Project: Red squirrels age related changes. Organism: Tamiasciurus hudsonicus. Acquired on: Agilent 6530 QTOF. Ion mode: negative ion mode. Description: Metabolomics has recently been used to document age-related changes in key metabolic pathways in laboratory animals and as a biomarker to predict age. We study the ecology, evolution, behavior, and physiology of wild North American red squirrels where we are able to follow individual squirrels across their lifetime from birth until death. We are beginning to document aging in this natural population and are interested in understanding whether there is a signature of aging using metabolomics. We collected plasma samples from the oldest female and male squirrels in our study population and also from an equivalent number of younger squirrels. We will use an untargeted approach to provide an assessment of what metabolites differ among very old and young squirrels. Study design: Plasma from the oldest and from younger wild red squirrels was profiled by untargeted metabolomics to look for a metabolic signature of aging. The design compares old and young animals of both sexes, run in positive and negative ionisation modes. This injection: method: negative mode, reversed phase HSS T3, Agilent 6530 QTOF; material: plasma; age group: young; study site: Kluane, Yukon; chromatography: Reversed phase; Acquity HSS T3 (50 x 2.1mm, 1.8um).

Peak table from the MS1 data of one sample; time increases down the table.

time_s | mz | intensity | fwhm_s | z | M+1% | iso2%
1366 | 459.295 | 4.8e3 | 4 | - | - | -
1366 | 442.153 | 4.5e3 | 3 | 1 | 32 | 40
1366 | 191.860 | 4.5e3 | 2 | - | - | -
1366 | 387.254 | 4.4e3 | 3 | - | - | -
1366 | 443.315 | 4.2e3 | 6 | - | - | -
1366 | 193.857 | 4.1e3 | 2 | - | - | -
1366 | 153.868 | 3.5e3 | 3 | - | - | -
1366 | 444.071 | 3.3e3 | 2 | - | - | -
1366 | 640.406 | 3.2e3 | 4 | 1 | 66 | -
1366 | 396.142 | 3.2e3 | 3 | - | - | -
1366 | 456.141 | 2.9e3 | 3 | - | - | -
1366 | 155.865 | 2.6e3 | 3 | - | - | -
1366 | 437.126 | 2.1e3 | 2 | - | - | -
1366 | 680.385 | 1.9e3 | 3 | - | - | -
1366 | 682.390 | 1.9e3 | 4 | - | - | -
1366 | 197.808 | 1.7e3 | 2 | - | - | -
1366 | 934.631 | 1.7e3 | 4 | 1 | 89 | -
1366 | 131.047 | 1.6e3 | 5 | - | - | -
1366 | 597.156 | 1.5e3 | 4 | 1 | 49 | -
1366 | 820.377 | 1.5e3 | 3 | - | - | -
1366 | 145.925 | 1.4e3 | 6 | - | - | -
1366 | 439.123 | 1.4e3 | 3 | - | - | -
1366 | 658.391 | 4.9e3 | 4 | - | - | -
1366 | 584.351 | 4.3e3 | 4 | - | - | -
1366 | 405.174 | 4.2e3 | 4 | - | - | -
1366 | 659.395 | 3.8e3 | 4 | 1 | 46 | -
1366 | 951.661 | 3.8e3 | 4 | 1 | 62 | -
1366 | 639.413 | 3.3e3 | 4 | - | - | -
1366 | 651.411 | 2.7e3 | 3 | - | - | -
1366 | 574.315 | 2.7e3 | 2 | - | - | -
1366 | 963.616 | 2.1e3 | 5 | 1 | 85 | -
1366 | 384.260 | 2.1e3 | 5 | - | - | -
1366 | 746.438 | 2.1e3 | 3 | 1 | 46 | 47
1366 | 990.680 | 1.9e3 | 4 | 1 | 64 | -
1366 | 750.393 | 1.8e3 | 3 | 1 | 63 | -
1366 | 585.362 | 1.8e3 | 5 | - | - | -
1366 | 414.130 | 1.7e3 | 4 | - | - | -
1366 | 445.329 | 1.7e3 | 4 | - | - | -
1366 | 732.428 | 1.6e3 | 6 | 1 | 63 | -
1366 | 502.169 | 1.5e3 | 4 | - | - | -
1366 | 976.682 | 1.4e3 | 2 | - | - | -
1366 | 447.152 | 1.4e3 | 3 | - | - | -
1366 | 754.413 | 1.4e3 | 4 | - | - | -
1366 | 488.160 | 1.3e3 | 6 | - | - | -
1367 | 694.428 | 4.0e3 | 4 | 1 | 61 | 34
1367 | 717.433 | 3.9e3 | 3 | 1 | 51 | -
1367 | 433.171 | 2.4e3 | 4 | - | - | -
1367 | 652.371 | 1.8e3 | 4 | - | - | -
1367 | 586.350 | 1.8e3 | 4 | - | - | -
1367 | 676.401 | 1.8e3 | 4 | - | - | -
1367 | 698.618 | 1.3e3 | 10 | - | - | -
1367 | 708.436 | 3.2e3 | 6 | 1 | 67 | -
1367 | 483.195 | 2.5e3 | 7 | 1 | 31 | -
1367 | 707.408 | 1.6e3 | 5 | - | - | -
1368 | 453.356 | 2.8e3 | 4 | 1 | 39 | -
1368 | 653.371 | 2.0e3 | 3 | - | - | -
1368 | 394.183 | 2.0e3 | 4 | - | - | -
1368 | 816.609 | 1.6e3 | 5 | - | - | -
1368 | 626.328 | 1.4e3 | 5 | - | - | -
1368 | 445.205 | 1.4e3 | 5 | - | - | -
1368 | 408.162 | 4.0e3 | 6 | - | - | -
1368 | 367.158 | 2.0e3 | 3 | - | - | -
1368 | 564.323 | 1.5e3 | 5 | - | - | -
1368 | 313.237 | 1.5e3 | 3 | - | - | -
1369 | 925.631 | 3.8e3 | 3 | 1 | 65 | -
1369 | 417.139 | 3.6e3 | 3 | 1 | 29 | 77
1369 | 335.221 | 3.5e3 | 3 | - | - | -
1369 | 674.423 | 3.5e3 | 3 | 1 | 60 | -
1369 | 487.317 | 2.6e3 | 5 | 1 | 32 | 33
1369 | 839.684 | 2.6e3 | 3 | - | - | -
1369 | 540.331 | 1.9e3 | 6 | 1 | 43 | -
1369 | 599.506 | 1.8e3 | 3 | 1 | 42 | -
1369 | 477.180 | 1.7e3 | 5 | - | - | -
1369 | 531.430 | 1.7e3 | 3 | - | - | -
1369 | 614.522 | 1.5e3 | 3 | - | - | -
1369 | 481.323 | 1.4e3 | 3 | - | - | -
1369 | 427.165 | 6.7e3 | 5 | - | - | -
1369 | 429.164 | 3.3e3 | 3 | - | - | -
1369 | 355.321 | 2.6e3 | 3 | - | - | -
1369 | 440.189 | 2.2e3 | 4 | - | - | -
1369 | 987.677 | 1.6e3 | 3 | - | - | -
1369 | 454.180 | 1.4e3 | 4 | - | - | -
1370 | 552.368 | 6.7e3 | 3 | 1 | 35 | -
1370 | 532.304 | 6.0e3 | 3 | 1 | 32 | -
1370 | 566.348 | 2.3e3 | 5 | 1 | 42 | -
1370 | 522.274 | 2.1e3 | 3 | - | - | -
1370 | 564.240 | 1.7e3 | 3 | - | - | -
1370 | 496.253 | 1.6e3 | 2 | - | - | -
1370 | 542.338 | 1.4e3 | 3 | - | - | -
1370 | 299.259 | 8.5e3 | 3 | 1 | 22 | -
1370 | 467.319 | 3.8e3 | 2 | - | - | -
1370 | 508.273 | 2.5e3 | 3 | - | - | -
1370 | 600.297 | 1.6e3 | 3 | - | - | -
1370 | 192.929 | 1.5e3 | 3 | - | - | -
1370 | 327.253 | 1.4e3 | 4 | - | - | -
1370 | 415.321 | 1.3e3 | 3 | - | - | -
1371 | 572.348 | 8.8e3 | 3 | 1 | 36 | 40
1371 | 650.373 | 5.7e3 | 2 | - | - | -
1371 | 494.327 | 4.7e3 | 3 | - | - | -
1371 | 174.955 | 2.9e3 | 6 | - | - | -
1371 | 496.340 | 1.8e3 | 2 | - | - | -
1371 | 283.263 | 1.6e3 | 6 | - | - | -
1371 | 353.305 | 2.7e3 | 4 | - | - | -
1372 | 792.608 | 2.0e3 | 2 | - | - | -
1372 | 618.398 | 1.7e3 | 7 | - | - | -
1372 | 362.285 | 1.6e3 | 2 | - | - | -
1372 | 557.451 | 1.5e3 | 2 | - | - | -
1372 | 619.403 | 1.4e3 | 3 | - | - | -
1372 | 369.243 | 9.7e3 | 3 | - | - | -
1372 | 848.656 | 5.1e3 | 4 | 1 | 69 | 28
1372 | 670.431 | 4.7e3 | 4 | - | - | -
1372 | 684.443 | 4.3e3 | 5 | - | - | -
1372 | 663.415 | 4.2e3 | 5 | - | - | -
1372 | 511.364 | 4.0e3 | 5 | - | - | -
1372 | 370.239 | 2.9e3 | 3 | - | - | -
1372 | 708.419 | 1.5e3 | 4 | 1 | 71 | -
1372 | 487.308 | 1.4e3 | 12 | - | - | -
1372 | 423.340 | 1.3e3 | 5 | - | - | -
1373 | 374.234 | 8.8e3 | 4 | - | - | -
1373 | 651.523 | 8.8e3 | 3 | - | - | -
1373 | 418.072 | 7.9e3 | 3 | - | - | -
1373 | 644.411 | 7.8e3 | 4 | 1 | 62 | 22
1373 | 412.125 | 7.1e3 | 3 | - | - | -
1373 | 416.078 | 7.0e3 | 2 | - | - | -
1373 | 823.634 | 6.8e3 | 4 | 1 | 64 | 64
1373 | 811.678 | 6.4e3 | 4 | 1 | 55 | -
1373 | 652.406 | 5.9e3 | 4 | 1 | 64 | -
1373 | 495.368 | 5.8e3 | 2 | - | - | -
1373 | 442.168 | 5.4e3 | 5 | - | - | -
1373 | 688.438 | 5.3e3 | 5 | 1 | 60 | 24
1373 | 363.209 | 5.1e3 | 3 | - | - | -
1373 | 424.148 | 4.9e3 | 3 | 1 | 32 | -
1373 | 191.860 | 4.9e3 | 3 | - | - | -
1373 | 652.535 | 4.8e3 | 3 | 1 | 35 | -
1373 | 193.857 | 4.6e3 | 3 | - | - | -
1373 | 432.140 | 4.6e3 | 3 | - | - | -
1373 | 862.574 | 4.5e3 | 3 | - | - | -
1373 | 637.522 | 4.4e3 | 3 | - | - | -
1373 | 372.141 | 4.1e3 | 3 | - | - | -
1373 | 534.329 | 4.1e3 | 3 | 1 | 45 | -
1373 | 215.032 | 4.0e3 | 4 | - | - | -
1373 | 879.662 | 3.8e3 | 4 | - | - | -
1373 | 611.396 | 3.5e3 | 4 | - | - | -
1373 | 805.660 | 3.5e3 | 3 | - | - | -
1373 | 722.440 | 3.1e3 | 4 | 1 | 47 | 48
1373 | 441.241 | 3.1e3 | 3 | - | - | -
1373 | 861.679 | 3.0e3 | 3 | - | - | -
1373 | 153.869 | 2.9e3 | 3 | - | - | -
1373 | 592.407 | 2.8e3 | 4 | - | - | -
1373 | 420.069 | 2.7e3 | 3 | - | - | -
1373 | 628.395 | 2.4e3 | 3 | 1 | 52 | 47
1373 | 136.894 | 2.3e3 | 5 | - | - | -
1373 | 541.371 | 2.1e3 | 2 | - | - | -
1373 | 390.129 | 2.1e3 | 3 | - | - | -
1373 | 155.866 | 2.0e3 | 4 | - | - | -
1373 | 435.316 | 2.0e3 | 3 | - | - | -
1373 | 624.432 | 1.9e3 | 4 | - | - | -
1373 | 863.608 | 1.8e3 | 3 | - | - | -
1373 | 450.165 | 1.8e3 | 9 | - | - | -
1373 | 778.591 | 1.8e3 | 3 | - | - | -
1373 | 544.353 | 1.7e3 | 3 | - | - | -
1373 | 431.190 | 1.7e3 | 7 | - | - | -
1373 | 485.307 | 1.7e3 | 4 | - | - | -
1373 | 381.432 | 1.7e3 | 3 | - | - | -
1373 | 612.391 | 1.6e3 | 3 | - | - | -
1373 | 942.673 | 1.6e3 | 5 | 1 | 71 | -
1373 | 720.432 | 1.5e3 | 4 | - | - | -
1373 | 702.421 | 1.5e3 | 4 | - | - | -
1373 | 423.150 | 1.4e3 | 4 | - | - | -
1373 | 163.901 | 1.3e3 | 4 | - | - | -
1373 | 758.409 | 1.3e3 | 4 | - | - | -
1373 | 488.160 | 1.3e3 | 3 | - | - | -
1373 | 607.465 | 9.7e3 | 3 | - | - | -
1373 | 418.157 | 6.7e3 | 4 | 1 | 33 | 39
1373 | 669.426 | 6.7e3 | 4 | - | - | -
1373 | 873.646 | 5.8e3 | 3 | 1 | 58 | 37
1373 | 613.398 | 5.5e3 | 5 | 1 | 40 | 49
1373 | 387.206 | 5.5e3 | 3 | - | - | -
1373 | 610.393 | 5.0e3 | 4 | - | - | -
1373 | 400.158 | 4.7e3 | 3 | 1 | 42 | -
1373 | 483.300 | 3.9e3 | 3 | - | - | -
1373 | 726.400 | 3.0e3 | 3 | 1 | 62 | -
1373 | 325.205 | 3.0e3 | 2 | - | - | -
1373 | 502.181 | 3.0e3 | 2 | 1 | 39 | 65
1373 | 321.207 | 2.8e3 | 8 | - | - | -
1373 | 499.363 | 2.6e3 | 4 | - | - | -
1373 | 947.658 | 2.6e3 | 3 | 1 | 71 | -
1373 | 898.664 | 2.5e3 | 4 | 1 | 75 | -
1373 | 661.522 | 2.5e3 | 2 | 1 | 56 | -
1373 | 443.166 | 2.4e3 | 5 | - | - | -
1373 | 434.140 | 2.2e3 | 3 | - | - | -
1373 | 923.664 | 2.0e3 | 3 | 1 | 69 | -
1373 | 719.445 | 1.8e3 | 4 | - | - | -
1373 | 642.410 | 1.8e3 | 4 | - | - | -
1373 | 660.408 | 1.7e3 | 4 | - | - | -
1373 | 659.402 | 1.6e3 | 4 | - | - | -
1373 | 941.639 | 1.6e3 | 4 | - | - | -
1373 | 493.338 | 1.5e3 | 3 | - | - | -
1373 | 661.408 | 1.5e3 | 2 | - | - | -
1373 | 632.393 | 1.5e3 | 4 | - | - | -
